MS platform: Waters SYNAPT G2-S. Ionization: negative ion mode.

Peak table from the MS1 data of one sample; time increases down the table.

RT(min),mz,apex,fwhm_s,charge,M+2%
10.05,827.561,3.6e3,98,-,-
10.05,610.334,3.2e3,5,-,-
10.05,777.547,1.9e3,58,-,-
10.05,965.520,1.8e3,51,-,-
10.05,789.528,1.2e3,36,-,-
10.05,908.535,9.7e2,24,-,-
10.05,951.508,8.5e2,26,-,-
10.05,622.408,5.7e2,14,-,-
10.07,876.501,2.4e3,30,1,-
10.07,489.277,1.7e3,11,-,-
10.07,865.452,1.1e3,20,-,-
10.07,852.483,7.7e2,25,-,-
10.07,872.563,7.3e2,12,-,-
10.07,879.505,6.3e2,13,-,-
10.07,705.381,6.2e2,11,-,-
10.07,718.358,6.1e2,26,-,-
10.07,671.464,6.0e2,14,-,-
10.07,735.371,5.6e2,13,-,-
10.10,387.217,5.0e3,5,-,-
10.10,530.323,2.9e3,6,-,-
10.10,429.296,2.1e3,4,-,-
10.10,546.280,1.8e3,10,-,-
10.10,624.225,1.6e3,6,-,-
10.10,613.334,1.5e3,12,-,-
10.10,820.500,1.2e3,14,-,-
10.10,419.155,1.2e3,9,-,-
10.10,562.349,1.1e3,8,-,-
10.10,903.515,1.0e3,9,-,-
10.10,857.613,1.0e3,11,-,-
10.10,459.148,9.4e2,6,-,-
10.10,800.451,7.3e2,14,-,-
10.10,764.552,5.8e2,10,-,-
10.11,590.345,4.1e3,5,-,-
10.11,640.346,1.7e3,7,-,-
10.11,534.262,1.6e3,6,-,-
10.11,849.472,6.6e2,13,-,-
10.11,878.590,5.3e2,15,-,-
10.13,967.537,2.6e3,36,1,-
10.13,794.501,2.2e3,5,-,-
10.13,875.478,1.9e3,19,-,-
10.13,660.351,1.7e3,7,1,-
10.13,480.282,1.1e3,7,-,-
10.13,909.492,7.5e2,24,-,-
10.13,984.462,6.7e2,11,-,-
10.15,849.445,1.9e3,9,-,-
10.15,535.199,1.3e3,4,-,-
10.15,959.456,1.3e3,13,1,-
10.15,894.491,1.0e3,24,-,-
10.15,915.516,7.2e2,7,-,-
10.15,676.347,7.1e2,18,-,-
10.15,857.457,4.9e2,12,-,-
10.17,345.244,2.3e3,4,-,-
10.17,526.288,1.4e3,8,-,-
10.17,869.517,1.3e3,15,-,-
10.17,553.316,1.0e3,27,-,-
10.17,844.464,7.3e2,7,-,-
10.18,865.501,5.0e3,8,1,-
10.18,788.540,3.5e3,6,1,-
10.18,907.531,1.6e3,31,-,-
10.18,840.572,1.5e3,4,-,-
10.18,578.345,1.5e3,24,-,-
10.18,821.528,1.4e3,5,-,-
10.18,933.530,1.3e3,32,-,-
10.18,810.522,1.3e3,15,-,-
10.18,610.267,1.2e3,4,-,-
10.18,700.525,1.2e3,5,-,-
10.18,869.539,1.1e3,16,-,-
10.18,525.280,9.3e2,5,-,-
10.18,752.557,8.6e2,18,-,-
10.18,895.535,6.7e2,8,-,-
10.18,491.360,5.0e2,11,-,-
10.20,881.516,4.6e3,67,1,-
10.20,989.691,4.4e3,6,1,16
10.20,481.257,4.1e3,4,-,-
10.20,800.545,3.6e3,9,1,-
10.20,716.522,2.2e3,48,-,-
10.20,557.320,2.0e3,4,-,-
10.20,763.509,1.7e3,10,-,-
10.20,704.377,1.7e3,21,-,-
10.20,584.356,1.5e3,4,-,-
10.20,522.392,1.3e3,28,-,-
10.20,224.069,1.2e3,4,-,-
10.20,870.529,1.2e3,6,-,-
10.20,751.542,1.2e3,28,-,-
10.20,726.542,1.1e3,9,-,-
10.20,550.315,1.1e3,12,-,-
10.20,622.334,1.1e3,13,-,-
10.20,788.517,1.1e3,19,-,-
10.20,875.464,1.0e3,4,-,-
10.20,861.440,9.8e2,51,-,-
10.20,793.555,9.8e2,71,-,-
10.20,532.299,9.6e2,4,-,-
10.20,826.471,8.2e2,39,-,-
10.20,809.551,7.6e2,18,-,-
10.20,706.391,7.5e2,19,-,-
10.20,724.526,7.5e2,35,-,-
10.20,841.452,6.3e2,10,-,-
10.20,903.490,6.2e2,17,-,-
10.20,760.517,6.0e2,9,-,-
10.20,636.348,5.2e2,7,-,-
